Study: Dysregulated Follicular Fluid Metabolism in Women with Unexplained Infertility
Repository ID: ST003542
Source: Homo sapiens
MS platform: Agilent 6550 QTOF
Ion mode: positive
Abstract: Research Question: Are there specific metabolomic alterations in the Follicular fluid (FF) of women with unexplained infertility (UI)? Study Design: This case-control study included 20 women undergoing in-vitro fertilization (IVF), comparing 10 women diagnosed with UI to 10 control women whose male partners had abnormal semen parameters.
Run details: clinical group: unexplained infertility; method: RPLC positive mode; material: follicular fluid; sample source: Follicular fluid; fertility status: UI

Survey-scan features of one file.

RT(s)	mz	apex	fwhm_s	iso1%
556	700.4199	6.4e3	38	-
556	282.2197	5.3e3	29	-
556	353.3178	5.0e3	29	-
556	287.2350	4.6e3	38	-
556	529.2039	4.1e3	35	-
556	587.4113	4.0e3	19	-
556	255.2283	3.7e3	49	-
556	161.0945	3.5e3	18	-
556	371.2506	2.6e3	19	-
556	277.2503	2.5e3	13	-
556	356.3495	2.5e3	19	-
556	779.5052	2.1e3	15	-
556	280.6536	2.1e3	19	-
558	353.2630	1.3e4	19	-
558	381.3101	1.1e4	18	31
558	407.2670	1.1e4	25	32
558	576.2760	7.7e3	22	-
558	384.1909	7.7e3	19	-
558	648.4623	7.6e3	43	45
558	349.2710	7.4e3	35	-
558	658.5035	7.0e3	28	-
558	297.2781	6.8e3	25	-
558	204.0793	6.4e3	22	-
558	570.2591	6.0e3	60	31
558	597.4522	5.9e3	32	-
558	631.4373	4.7e3	25	-
558	335.2542	4.6e3	22	-
558	592.3352	4.4e3	25	-
558	560.3081	4.3e3	22	-
558	765.4127	3.8e3	28	-
558	358.3277	3.4e3	16	-
558	492.3404	3.4e3	28	-
558	578.2743	3.1e3	18	-
558	580.2897	2.9e3	21	-
558	259.2400	2.9e3	18	-
558	384.3316	2.8e3	25	-
558	285.2195	2.8e3	18	-
558	271.2394	2.8e3	18	-
558	506.4516	2.7e3	16	-
558	732.5403	2.3e3	23	-
562	379.2818	1.5e4	22	-
562	760.4578	1.4e4	32	48
562	423.3578	1.3e4	25	-
562	339.2865	1.2e4	25	27
562	441.3687	1.1e4	25	-
562	247.2404	9.3e3	30	-
562	357.2962	8.7e3	22	-
562	351.2277	8.0e3	19	-
562	692.4880	7.5e3	39	46
562	744.4454	7.0e3	35	36
562	504.4352	6.8e3	22	-
562	464.3117	6.8e3	30	41
562	395.2916	6.3e3	22	-
562	311.2324	5.6e3	39	-
562	641.4768	5.3e3	28	57
562	352.3172	4.7e3	25	-
562	485.2633	4.6e3	22	-
562	313.2135	4.5e3	65	-
562	346.2724	3.9e3	19	-
562	444.3780	3.9e3	25	-
562	439.3498	3.8e3	25	-
562	602.2920	3.4e3	22	-
562	411.2856	3.4e3	29	-
562	235.1672	3.3e3	40	-
562	789.4830	3.3e3	35	-
562	289.2511	3.3e3	28	-
562	623.3603	3.3e3	30	-
562	361.2922	3.2e3	24	-
562	393.2935	3.2e3	13	-
562	698.3530	3.1e3	16	-
562	215.1781	3.0e3	25	-
562	149.1313	3.0e3	43	-
562	251.0450	3.0e3	12	-
562	253.2508	3.0e3	19	-
562	282.2474	2.9e3	12	-
562	273.2184	2.7e3	36	-
562	288.2660	2.6e3	26	-
562	455.3135	2.6e3	23	-
562	177.1628	2.6e3	25	-
562	403.2801	2.6e3	21	-
562	342.2613	2.5e3	39	-
562	676.4759	2.5e3	16	-
562	493.3421	2.4e3	29	-
562	194.1167	2.2e3	29	-
562	207.1732	2.2e3	25	-
562	840.5665	2.0e3	19	-
565	804.4841	1.4e4	36	50
565	307.2607	1.4e4	23	23
565	530.3552	1.3e4	26	41
565	787.4571	1.3e4	32	-
565	301.1389	1.2e4	29	-
565	283.2623	9.4e3	71	-
565	407.3129	9.0e3	23	42
565	504.3034	7.9e3	21	-
565	574.3821	7.5e3	34	-
565	736.5138	7.2e3	36	45
565	442.3679	6.9e3	26	-
565	529.3296	6.6e3	21	52
565	419.2897	6.5e3	23	-
565	702.5279	6.4e3	29	34
565	465.3571	5.6e3	27	-
565	429.2969	5.4e3	26	-
565	675.4624	5.3e3	26	-
565	594.3551	5.1e3	22	-
565	379.2477	4.7e3	16	-
565	685.5034	4.6e3	26	-
565	421.3600	4.4e3	24	-
565	238.2514	3.8e3	19	-
565	375.2855	3.8e3	26	-
565	414.3498	3.5e3	26	-
565	461.3202	3.5e3	19	-
565	299.2348	3.4e3	40	-
565	351.2856	3.4e3	23	-
565	809.4399	3.3e3	26	-
565	254.2827	3.3e3	13	-
565	377.2995	3.1e3	21	-
565	398.2389	2.9e3	40	-
565	405.2966	2.8e3	19	-
565	395.3565	2.8e3	22	-
565	411.3205	2.7e3	13	-
565	296.2923	2.6e3	19	-
565	391.3435	2.5e3	19	-
565	333.2378	2.1e3	25	-
569	536.3657	1.3e4	23	37
569	282.2773	1.1e4	39	-
569	358.3652	1.1e4	27	25
569	815.5058	1.0e4	30	50
569	494.3563	6.0e3	17	-
569	667.3863	4.0e3	30	-
569	303.2658	3.7e3	27	-
569	328.3180	3.1e3	20	-
569	465.2375	3.0e3	20	-
569	415.2498	2.9e3	67	-
569	467.3294	2.7e3	17	-
569	312.1580	2.3e3	36	-
569	286.2163	2.2e3	28	-
572	598.2903	8.6e3	40	-
572	359.2291	7.9e3	52	-
572	393.3440	7.3e3	44	-
572	719.4884	3.7e3	24	-
572	405.7803	3.3e3	20	-
572	600.2894	3.2e3	27	-
572	590.3587	2.8e3	17	-
572	314.2297	2.6e3	46	-
575	838.5733	1.1e4	37	43
575	831.4830	9.6e3	34	-
575	859.5305	6.0e3	34	50
575	780.5386	4.8e3	36	-
575	746.5544	4.1e3	27	-
575	763.5145	2.7e3	17	-
575	729.5296	2.7e3	20	-
579	848.5097	1.3e4	59	47
579	466.3261	6.5e3	30	-
579	281.6614	5.4e3	24	-
579	427.7928	5.4e3	24	-
579	598.3817	4.4e3	24	-
579	711.4119	3.8e3	27	-
579	797.5340	3.8e3	14	-
579	356.2111	3.5e3	24	-
579	371.2259	3.2e3	73	-
579	853.4659	2.6e3	20	-
579	567.3775	2.5e3	17	-
582	805.0214	1.4e4	21	97
582	568.3728	1.1e4	21	29
582	882.6010	7.7e3	30	48
582	534.3884	6.7e3	30	-
582	832.4978	6.1e3	37	-
582	318.3135	5.8e3	27	-
582	876.5247	4.9e3	37	-
582	456.2399	4.0e3	24	-
582	824.5654	3.8e3	30	-
582	808.0292	3.7e3	18	109
582	378.2238	3.5e3	18	-
582	127.1470	2.6e3	14	-
585	892.5366	1.3e4	52	49
585	564.3789	1.1e4	34	35
585	881.5773	8.8e3	27	-
585	875.5089	8.4e3	31	-
585	449.8056	7.5e3	24	67
585	535.3521	5.3e3	43	55
585	926.6288	5.0e3	21	-
585	572.3205	3.3e3	13	-
585	834.0008	3.2e3	18	110
585	428.3041	3.1e3	27	-
589	942.6285	1.3e4	23	50
589	332.3288	1.2e4	39	33
589	471.8190	7.8e3	24	-
589	357.2769	7.0e3	33	-
589	919.5345	5.6e3	24	-
589	355.2592	4.6e3	24	-
589	463.3045	4.5e3	24	-
589	412.3622	4.5e3	21	-
589	925.6035	4.0e3	21	-
589	903.5561	3.9e3	27	-
589	608.3852	3.2e3	24	-
592	936.5629	1.1e4	45	51
592	460.4323	1.0e4	20	-
592	494.3339	7.9e3	23	-
592	454.3863	7.4e3	23	-
592	402.3438	6.8e3	62	-
